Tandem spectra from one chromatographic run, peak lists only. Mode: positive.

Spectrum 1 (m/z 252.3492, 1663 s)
[234.0851,39] [249.5859,100]

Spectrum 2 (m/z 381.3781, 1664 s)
[211.1168,15] [225.0075,28] [225.2173,16] [239.0583,34] [276.1267,17]
[293.1169,28] [319.1803,19] [319.3843,20] [321.2028,77] [322.1480,17]
[331.2071,16] [363.3082,100] [364.1718,27] [367.0635,26]

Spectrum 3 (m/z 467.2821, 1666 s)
[262.1294,17] [264.1503,9] [309.1406,36] [337.1753,11] [339.1732,42]
[363.2007,9] [378.2291,14] [406.2503,15] [420.2851,100] [421.3412,25]
[431.2108,13] [448.2837,38] [449.3116,41] [450.2451,23]

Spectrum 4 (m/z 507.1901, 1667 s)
[307.1209,21] [309.0944,79] [431.2786,23] [446.1886,100] [447.2152,25]
[448.0876,38] [449.2272,54] [450.1852,21] [462.3449,23] [470.4201,20]
[471.3003,58] [488.2742,50] [489.2539,86] [490.1812,54]

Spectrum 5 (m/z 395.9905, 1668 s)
[221.0854,16] [263.2059,14] [265.1227,26] [332.2087,13] [335.2415,20]
[336.2409,29] [337.1597,32] [347.0542,13] [350.2376,26] [351.1779,20]
[359.2130,15] [364.0548,15] [377.1808,34] [378.2540,100]

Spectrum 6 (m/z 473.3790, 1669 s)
[299.1085,16] [311.0704,20] [324.2388,22] [342.2283,100] [389.1742,20]
[395.1855,21] [401.9296,15] [413.2830,65] [428.2322,22] [437.2406,44]
[439.3219,15] [455.2844,89] [456.2776,46] [463.7865,29]

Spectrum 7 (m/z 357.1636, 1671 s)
[201.1584,22] [203.0910,24] [207.1384,19] [217.0958,17] [221.1254,21]
[229.0619,26] [251.1691,13] [261.1494,20] [275.1390,29] [297.1529,17]
[311.1753,14] [321.2666,76] [338.2205,23] [339.2397,100]

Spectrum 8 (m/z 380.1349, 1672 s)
[254.1795,12] [275.0847,11] [294.0860,14] [307.1457,16] [318.2068,28]
[320.1479,10] [321.2102,14] [334.0635,13] [335.1992,14] [345.1481,11]
[361.2668,100] [362.2011,75] [363.0668,44] [363.3318,13]

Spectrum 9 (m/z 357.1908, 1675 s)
[201.1419,14] [215.1420,22] [229.0858,18] [235.1191,17] [243.1716,41]
[251.2623,25] [257.1647,25] [269.1843,14] [275.0944,12] [321.1779,45]
[338.3075,48] [338.9041,13] [339.2578,100] [340.2110,33]

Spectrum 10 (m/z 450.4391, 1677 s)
[339.2692,4] [357.2492,7] [414.2988,100] [415.2850,13] [432.2890,30]
[433.2357,4]

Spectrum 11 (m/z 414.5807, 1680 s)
[201.0588,7] [203.1568,15] [215.1736,13] [225.1228,7] [229.1020,14]
[239.1271,7] [243.1350,10] [266.1080,8] [297.2193,11] [321.2242,54]
[322.1397,8] [339.2093,100] [340.2441,17] [396.2577,14]

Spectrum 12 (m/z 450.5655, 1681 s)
[339.2984,4] [340.2512,3] [357.2898,9] [414.2836,100] [415.2724,18]
[432.2969,30] [433.3062,4]

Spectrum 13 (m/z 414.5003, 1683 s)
[201.1028,8] [203.0616,16] [211.1203,14] [215.1455,18] [225.1604,16]
[238.1136,8] [243.2021,23] [297.2538,7] [318.2699,7] [321.2531,86]
[322.2347,10] [339.2365,100] [340.2416,16] [396.2870,13]

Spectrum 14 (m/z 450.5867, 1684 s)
[339.2318,6] [357.2722,7] [358.2566,2] [414.2878,100] [415.2799,15]
[432.3107,31] [433.2841,3]

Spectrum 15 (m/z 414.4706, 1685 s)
[201.0524,7] [203.1038,10] [211.1011,13] [215.1080,10] [229.0950,22]
[243.1530,6] [278.0344,7] [280.1777,6] [297.1618,7] [321.2158,59]
[322.2699,14] [339.2268,100] [340.2040,16] [396.2625,19]

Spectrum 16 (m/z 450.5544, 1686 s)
[321.2279,2] [339.2269,6] [357.3069,4] [414.2913,100] [415.2792,22]
[432.2840,23] [433.2666,6] [441.2736,3]

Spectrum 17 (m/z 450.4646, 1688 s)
[339.2706,6] [357.2405,5] [358.2365,3] [414.2910,100] [415.2854,10]
[432.2828,25]

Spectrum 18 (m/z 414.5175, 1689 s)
[203.0587,17] [211.1436,11] [215.1015,19] [217.1665,13] [227.1116,10]
[229.1260,13] [243.2067,15] [252.0852,10] [295.1801,22] [311.1765,9]
[321.2354,50] [322.1934,17] [339.2484,100] [340.2339,14]

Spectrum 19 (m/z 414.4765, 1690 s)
[203.1214,45] [211.1515,12] [215.1406,19] [229.0443,13] [239.1026,14]
[243.1251,23] [283.3049,10] [304.1505,15] [321.2371,80] [322.2457,17]
[339.2199,100] [340.2372,18] [368.2747,10] [396.2491,13]

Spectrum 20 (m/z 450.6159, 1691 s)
[321.2563,3] [339.3072,3] [357.2663,7] [414.2889,100] [415.3006,28]
[432.3109,31] [433.2659,3]

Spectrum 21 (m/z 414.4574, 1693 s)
[211.0384,8] [213.1083,8] [215.1378,11] [217.1147,10] [229.1003,8]
[239.0241,7] [243.1482,10] [278.1701,11] [321.2368,35] [322.3745,9]
[333.1793,16] [339.2487,100] [396.2697,18] [397.2712,8]

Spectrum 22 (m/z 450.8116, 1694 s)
[321.2238,3] [322.1935,3] [339.2230,7] [357.3177,6] [414.2935,100]
[415.2890,39] [432.2847,32] [433.2852,5]

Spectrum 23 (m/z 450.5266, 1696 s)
[321.2272,3] [339.2885,7] [357.2534,8] [358.2787,3] [414.2800,100]
[414.4799,4] [415.2931,19] [432.2550,34]

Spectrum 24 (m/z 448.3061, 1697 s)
[337.2294,8] [355.2209,12] [412.2667,20] [430.2836,100] [431.2919,8]

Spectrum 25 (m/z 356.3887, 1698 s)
[205.0537,7] [214.0540,23] [233.2211,83] [251.2767,57] [290.1479,11]
[296.1795,49] [310.3356,15] [310.9940,12] [314.0853,7] [320.1795,8]
[321.2110,13] [324.0547,31] [338.2414,100] [339.4013,8]

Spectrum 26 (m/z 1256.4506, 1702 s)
[570.3368,43] [583.8146,13] [701.4703,100] [722.3679,19] [806.2153,13]
[882.3697,30] [919.3343,14] [1032.5525,15] [1087.5591,24] [1180.3704,15]
[1195.3977,19] [1205.2107,33] [1220.3638,30] [1232.7765,51]

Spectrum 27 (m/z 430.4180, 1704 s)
[209.0768,6] [285.0977,18] [299.1794,6] [318.1794,10] [319.1998,11]
[337.2447,36] [355.1983,22] [356.2484,7] [366.2805,11] [368.2733,6]
[395.2594,26] [412.2648,100] [412.8302,12] [413.3064,23]

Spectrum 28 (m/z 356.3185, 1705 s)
[205.2310,9] [214.9610,5] [241.1796,5] [251.1942,95] [255.0364,17]
[258.1417,5] [275.3360,5] [286.2101,8] [293.0861,8] [310.2349,7]
[320.0477,13] [320.2816,11] [323.8658,4] [338.2366,100]

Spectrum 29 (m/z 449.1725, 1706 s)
[289.1384,5] [330.1970,5] [337.2101,4] [338.2746,4] [355.2275,7]
[377.2153,6] [389.2847,4] [412.2681,17] [413.2418,7] [414.2543,4]
[430.2883,100] [431.2709,60] [431.8370,4] [432.2014,9]

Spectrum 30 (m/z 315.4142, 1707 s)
[241.1168,45] [246.9922,20] [256.9925,25] [270.9608,28] [278.9296,47]
[297.0873,100] [298.1164,19] [306.7108,64]

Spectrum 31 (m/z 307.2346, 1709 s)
[261.1469,33] [270.2503,42] [277.0856,70] [289.1793,100]

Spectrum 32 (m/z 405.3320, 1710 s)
[219.9925,32] [221.0816,13] [235.0164,50] [251.1237,16] [291.2137,19]
[293.1172,17] [317.2107,17] [359.1342,18] [361.3256,14] [369.2215,19]
[377.1796,12] [386.3306,28] [387.2500,100] [388.2131,20]

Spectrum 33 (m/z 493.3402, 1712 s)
[237.1401,12] [275.1025,13] [309.1266,15] [357.1541,17] [384.2048,20]
[432.2497,13] [433.2053,23] [434.3054,12] [435.2476,16] [456.3417,14]
[474.3027,31] [475.2669,100] [475.8427,67] [476.2647,77]

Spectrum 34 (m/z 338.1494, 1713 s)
[237.1172,2] [238.1172,3] [253.1480,3] [255.1481,3] [296.2418,4]
[301.1351,3] [303.2838,11] [307.2234,4] [319.2079,100] [320.1591,15]
[320.3359,3] [325.1484,2]

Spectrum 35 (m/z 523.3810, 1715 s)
[337.2786,3] [469.3616,100] [470.3431,9] [487.3237,52] [505.3508,28]

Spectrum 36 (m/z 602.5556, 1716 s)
[325.1705,6] [343.1974,9] [361.2499,5] [396.1860,10] [408.2488,5]
[426.2602,4] [545.3792,8] [548.2901,19] [549.3173,5] [566.3182,45]
[567.3026,7] [584.2896,100] [584.4576,9] [585.3434,16]

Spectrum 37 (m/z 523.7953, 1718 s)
[337.2424,6] [469.3227,100] [470.3388,26] [487.3638,28] [488.3389,12]
[505.3278,25] [506.3426,9]

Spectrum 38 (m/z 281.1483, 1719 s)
[272.0862,100]

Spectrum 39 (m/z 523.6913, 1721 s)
[337.2757,6] [338.3008,3] [469.3275,100] [469.5227,6] [470.3391,38]
[487.3599,50] [488.3174,21] [505.3315,33] [506.2130,2]

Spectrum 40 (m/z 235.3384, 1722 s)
[217.2099,100]

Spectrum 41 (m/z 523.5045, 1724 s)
[337.2355,4] [381.1088,3] [469.3495,100] [469.5387,4] [470.3254,17]
[487.3507,42] [488.3715,7] [505.3827,19]

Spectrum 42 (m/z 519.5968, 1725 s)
[339.2735,3] [483.4343,100] [484.4261,43] [501.4052,65] [502.3799,23]
[502.5143,2]

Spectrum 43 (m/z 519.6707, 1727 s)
[339.3076,3] [483.3963,100] [483.5838,11] [484.3909,35] [501.3996,79]
[502.3850,21]

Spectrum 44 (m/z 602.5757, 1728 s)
[325.1275,5] [343.2134,5] [361.2662,6] [396.2065,8] [408.2191,4]
[414.1733,3] [448.2628,3] [530.2502,3] [548.3622,12] [549.2828,3]
[566.2958,36] [567.3107,13] [584.3054,100] [585.3228,15]

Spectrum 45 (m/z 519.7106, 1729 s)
[483.4044,100] [483.5605,7] [484.4176,44] [501.4179,75] [502.4148,21]

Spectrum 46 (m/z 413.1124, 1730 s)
[227.1811,17] [232.1169,29] [241.0613,20] [253.1541,19] [255.1864,16]
[267.2036,16] [293.2574,16] [339.2109,17] [349.3362,15] [367.2381,47]
[368.2464,15] [377.3008,31] [394.2016,46] [395.2554,100]

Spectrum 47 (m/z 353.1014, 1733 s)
[202.0847,17] [211.0431,42] [229.0854,20] [246.9922,21] [264.2735,24]
[284.2103,26] [291.3045,20] [296.0222,15] [307.2564,40] [309.2255,57]
[316.1176,17] [329.1801,20] [334.2416,27] [335.2459,100]

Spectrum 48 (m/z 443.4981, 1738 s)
[283.1282,11] [285.1500,7] [301.2413,3] [307.1385,2] [337.2409,10]
[389.1867,3] [407.2474,100] [408.2670,9] [425.2680,73] [425.4849,2]
[426.3226,11] [433.7490,5] [434.2515,7]

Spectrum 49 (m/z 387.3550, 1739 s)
[205.1729,4] [209.0453,4] [255.2088,6] [257.2063,13] [261.1259,3]
[285.1978,5] [294.9976,3] [295.2467,3] [319.2765,12] [337.2112,35]
[341.1082,10] [355.1524,4] [369.2238,100] [370.1246,3]

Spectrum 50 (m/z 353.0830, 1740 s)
[238.0857,17] [263.2418,22] [266.0858,46] [293.2180,25] [307.2770,89]
[308.2731,11] [317.1962,16] [325.3047,23] [329.2719,53] [330.9514,13]
[334.2836,37] [334.9326,24] [335.1870,100] [336.3359,33]

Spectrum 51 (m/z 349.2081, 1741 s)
[201.0856,69] [211.9921,21] [213.1508,24] [233.1025,72] [278.9424,61]
[312.2732,59] [330.1650,100] [331.1532,69] [332.0227,42]

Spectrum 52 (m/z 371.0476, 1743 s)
[203.1169,3] [268.2335,17] [306.3044,3] [320.1481,3] [326.1483,2]
[329.2095,100] [330.1449,9] [335.1960,3] [338.1288,5] [352.2413,13]
[353.2642,4]

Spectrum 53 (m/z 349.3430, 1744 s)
[215.1766,4] [223.0853,21] [235.0541,26] [238.0857,18] [269.8669,22]
[285.9899,4] [288.1798,42] [289.1785,12] [291.1464,24] [317.0536,16]
[331.1827,100] [339.0853,9]

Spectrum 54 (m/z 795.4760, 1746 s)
[309.1962,30] [364.1685,29] [373.1171,56] [397.2113,35] [567.2495,30]
[601.5105,45] [679.4388,31] [681.4342,32] [709.5144,100] [734.1652,38]
[736.3863,45] [763.5060,38] [776.4209,43] [777.5033,78]

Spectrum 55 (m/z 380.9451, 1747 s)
[212.0135,7] [244.0242,5] [263.1428,5] [275.1757,31] [276.1606,6]
[318.1968,27] [319.1802,5] [321.2130,8] [334.0905,5] [344.1736,6]
[362.2172,100] [362.3824,11] [363.1703,23] [363.3310,7]

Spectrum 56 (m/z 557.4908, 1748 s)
[341.2170,9] [411.2738,5] [414.1993,5] [440.3519,10] [441.3206,4]
[454.2970,9] [482.3230,7] [483.3567,5] [497.3723,100] [498.3848,29]
[538.4201,7] [539.3289,14] [540.3053,8] [548.1805,5]

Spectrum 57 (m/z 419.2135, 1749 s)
[209.0787,27] [265.2100,9] [273.2132,7] [293.1478,8] [315.2178,26]
[333.2225,50] [351.1888,78] [365.2172,11] [382.2765,16] [383.2152,100]
[387.2049,13] [400.3569,26] [401.2911,23] [409.8122,10]

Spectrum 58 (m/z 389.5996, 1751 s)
[209.0623,7] [213.1747,6] [229.1070,7] [235.1331,8] [253.1230,10]
[307.2871,16] [317.1792,9] [325.2144,8] [335.2397,53] [336.2577,11]
[353.2144,76] [354.2151,20] [371.2359,100] [372.1908,18]

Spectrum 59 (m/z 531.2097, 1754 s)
[204.1148,10] [364.3041,7] [378.3739,10] [396.3076,93] [402.1800,10]
[413.2374,17] [414.3194,12] [470.2477,8] [494.3549,53] [495.3524,19]
[500.3072,16] [512.3915,100] [513.3561,32] [514.3883,12]

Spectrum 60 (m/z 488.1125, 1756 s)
[333.1952,43] [351.2147,30] [355.2468,36] [371.2194,31] [410.2963,37]
[427.3120,49] [428.1868,51] [429.2722,33] [451.2162,41] [452.2610,51]
[469.3618,100] [470.2700,94] [471.2195,53] [478.3702,37]

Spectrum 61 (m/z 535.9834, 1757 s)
[263.1174,2] [400.3250,3] [451.2733,3] [481.3038,2] [493.1678,5]
[499.3768,100] [499.5522,5] [500.3918,40] [503.0875,2] [517.3966,86]
[518.3729,16] [518.5480,2]

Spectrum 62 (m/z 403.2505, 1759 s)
[249.1505,7] [283.2821,20] [284.2833,5] [285.2108,7] [305.1514,13]
[313.2091,27] [343.1874,67] [344.2808,6] [349.2900,8] [366.2338,10]
[367.2768,52] [371.2418,6] [384.2710,27] [385.2649,100]

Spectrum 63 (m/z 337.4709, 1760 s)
[209.0851,13] [227.1797,26] [232.9919,51] [234.0543,37] [247.1161,30]
[252.2730,21] [252.9605,22] [264.8983,53] [275.3358,26] [278.1719,27]
[279.0319,14] [292.2421,91] [319.2283,100] [320.1165,19]

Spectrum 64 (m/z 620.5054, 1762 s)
[272.0735,3] [288.0380,3] [315.1541,3] [333.2023,5] [364.1159,7]
[392.1313,45] [420.1441,3] [438.1658,8] [480.1991,3] [566.2145,9]
[584.2370,39] [602.2690,100] [602.4333,6] [603.2795,7]

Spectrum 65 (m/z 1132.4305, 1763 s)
[478.1721,59] [480.0863,49] [612.1642,81] [678.3181,84] [681.2424,68]
[694.2051,52] [710.2726,100] [834.8074,50] [900.4968,68] [940.6504,69]
[982.3064,62] [1004.4920,69] [1100.6497,57] [1113.8667,50]

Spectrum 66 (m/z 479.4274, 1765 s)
[215.0766,17] [297.1139,16] [337.1434,81] [375.2299,31] [377.1073,37]
[378.1821,18] [390.2142,19] [402.3235,26] [420.2127,24] [432.2659,100]
[433.3181,32] [443.2583,20] [461.2329,50] [462.2501,46]

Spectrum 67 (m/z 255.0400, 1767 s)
[219.2729,100] [237.2061,5]

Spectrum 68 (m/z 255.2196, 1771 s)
[219.1764,14] [226.0538,16] [245.4606,100]

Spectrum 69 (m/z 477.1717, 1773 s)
[215.1389,23] [233.0544,22] [243.0849,35] [308.1303,38] [323.1691,25]
[335.2820,26] [337.0823,42] [341.2170,33] [377.1089,24] [384.7331,24]
[416.2272,36] [458.2522,84] [459.2195,100] [460.2781,26]

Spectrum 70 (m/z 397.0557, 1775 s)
[202.0544,9] [251.1168,8] [268.0860,7] [278.1494,7] [280.1273,70]
[291.1450,22] [308.1032,85] [332.2225,8] [353.0998,10] [360.2883,6]
[376.8380,7] [378.2048,100] [379.2644,29] [392.7247,13]

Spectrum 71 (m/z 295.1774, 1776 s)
[204.9923,25] [220.0547,32] [221.0109,2] [224.1147,9] [251.1169,87]
[252.0231,36] [258.1775,16] [275.9939,43] [276.2273,62] [277.0054,100]
[277.2274,60]

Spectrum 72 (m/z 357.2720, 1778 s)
[201.1134,25] [215.1557,53] [221.0549,30] [229.0627,38] [235.1402,45]
[243.2309,46] [249.2007,23] [252.1482,33] [257.1518,22] [261.1705,53]
[297.1779,36] [321.1696,33] [338.2665,88] [339.2536,100]

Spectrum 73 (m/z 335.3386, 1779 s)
[234.1484,77] [253.2712,16] [263.0853,39] [264.1249,20] [275.1048,21]
[276.3361,39] [277.0287,25] [277.2420,36] [290.1793,40] [291.1415,79]
[294.2428,46] [317.1427,100] [318.1153,12] [320.1456,20]

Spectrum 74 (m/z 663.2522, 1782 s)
[293.1310,12] [465.1936,12] [488.1815,20] [490.2375,100] [491.2649,47]
[495.2845,41] [546.1753,14] [551.3917,53] [604.2430,88] [605.2162,21]
[607.3569,19] [619.3011,16] [644.2787,50] [645.3245,37]

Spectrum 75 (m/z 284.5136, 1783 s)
[247.9605,100] [266.1761,39] [270.0234,51]

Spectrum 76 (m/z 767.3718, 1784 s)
[575.2903,10] [621.2588,12] [674.1783,14] [675.2487,16] [706.2609,100]
[707.2479,32] [708.3363,15] [709.4648,11] [714.9622,10] [724.2849,11]
[730.3585,10] [734.2254,12] [748.3922,12] [749.4620,16]

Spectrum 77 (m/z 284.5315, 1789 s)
[266.2101,100]

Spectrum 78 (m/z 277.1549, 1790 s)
[204.9901,19] [220.0531,39] [231.0858,100]

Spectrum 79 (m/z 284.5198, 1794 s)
[200.0511,100]

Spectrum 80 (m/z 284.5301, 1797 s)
[227.1483,100] [272.5526,13]

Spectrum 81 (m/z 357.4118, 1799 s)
[201.1240,43] [203.1798,52] [215.1292,48] [217.1360,26] [221.0628,71]
[229.1747,37] [235.0640,50] [243.1391,67] [247.1466,71] [249.1325,26]
[261.1541,99] [275.2209,23] [321.2245,62] [339.2566,100]

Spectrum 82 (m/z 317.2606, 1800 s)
[223.0572,33] [243.0205,3] [244.9909,10] [261.0233,3] [281.3333,3]
[284.9921,17] [298.2739,16] [299.1393,100] [306.1163,7] [308.1791,8]

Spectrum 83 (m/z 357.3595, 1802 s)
[203.1127,47] [215.1748,100] [221.0939,69] [229.1046,38] [235.0804,49]
[243.1510,66] [247.1385,43] [257.1724,25] [261.1318,75] [275.1152,46]
[283.1687,36] [301.2019,48] [321.2312,44] [339.2316,83]

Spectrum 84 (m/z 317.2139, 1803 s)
[217.1170,9] [223.0521,33] [241.1793,12] [244.9922,5] [248.1172,15]
[248.9284,6] [260.9608,6] [280.9933,2] [281.2432,10] [298.0858,28]
[298.2374,4] [299.1494,100]

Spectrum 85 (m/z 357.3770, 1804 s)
[201.0651,20] [211.1620,21] [215.1639,56] [221.0973,58] [235.1447,49]
[243.1626,63] [247.1484,31] [261.1049,68] [261.2603,19] [275.1995,21]
[319.2733,20] [321.2068,47] [339.1661,100] [339.3706,29]

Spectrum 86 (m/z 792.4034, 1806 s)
[534.1538,9] [562.2054,32] [620.1769,14] [674.2314,12] [682.2787,17]
[700.2444,100] [701.2451,12] [706.2438,9] [714.2990,12] [716.2635,15]
[732.2775,53] [733.2915,16] [734.2649,22] [760.3040,27]

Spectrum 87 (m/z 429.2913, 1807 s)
[210.0435,15] [227.2150,8] [235.0672,9] [329.1759,17] [368.2380,10]
[383.2059,8] [393.2246,11] [406.1797,9] [406.8360,8] [410.2589,33]
[411.3099,29] [412.2619,8] [420.2679,100] [420.7465,47]

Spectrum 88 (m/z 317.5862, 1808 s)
[216.9294,10] [221.1469,8] [223.0230,21] [225.1623,20] [228.0543,16]
[242.9979,14] [244.9284,5] [255.1483,25] [261.0342,100] [273.1171,9]
[281.2056,74] [281.2839,9] [299.1469,71] [299.3404,7]

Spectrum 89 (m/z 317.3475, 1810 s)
[223.0946,15] [224.0512,4] [239.1772,2] [241.0551,15] [243.0827,3]
[245.0809,54] [261.0104,100] [261.9914,7] [281.1396,41] [285.1485,20]
[289.0854,14] [299.0228,8] [299.2453,21]

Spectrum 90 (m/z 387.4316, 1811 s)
[209.1386,2] [213.0959,3] [227.1515,6] [241.1449,6] [249.1501,3]
[287.1795,3] [319.2489,13] [337.2346,27] [338.2210,4] [355.1758,16]
[355.3464,5] [356.2504,2] [369.2650,100] [370.2534,10]

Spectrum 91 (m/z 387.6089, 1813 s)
[225.1665,3] [227.1413,6] [241.1587,4] [259.1812,2] [319.2472,13]
[337.2493,23] [338.2542,5] [355.2445,21] [369.2413,100] [370.2773,18]

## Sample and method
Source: Salinispora
Instrument: amaZon X
Preparation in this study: Crude extracts of Salinispora cultures analysed by LC-MS/MS in positive mode on an amaZon X ion-trap instrument.
Material: crude extract of culture
Method: positive mode, amaZon X ion trap
Title: Salinispora species from Brazil
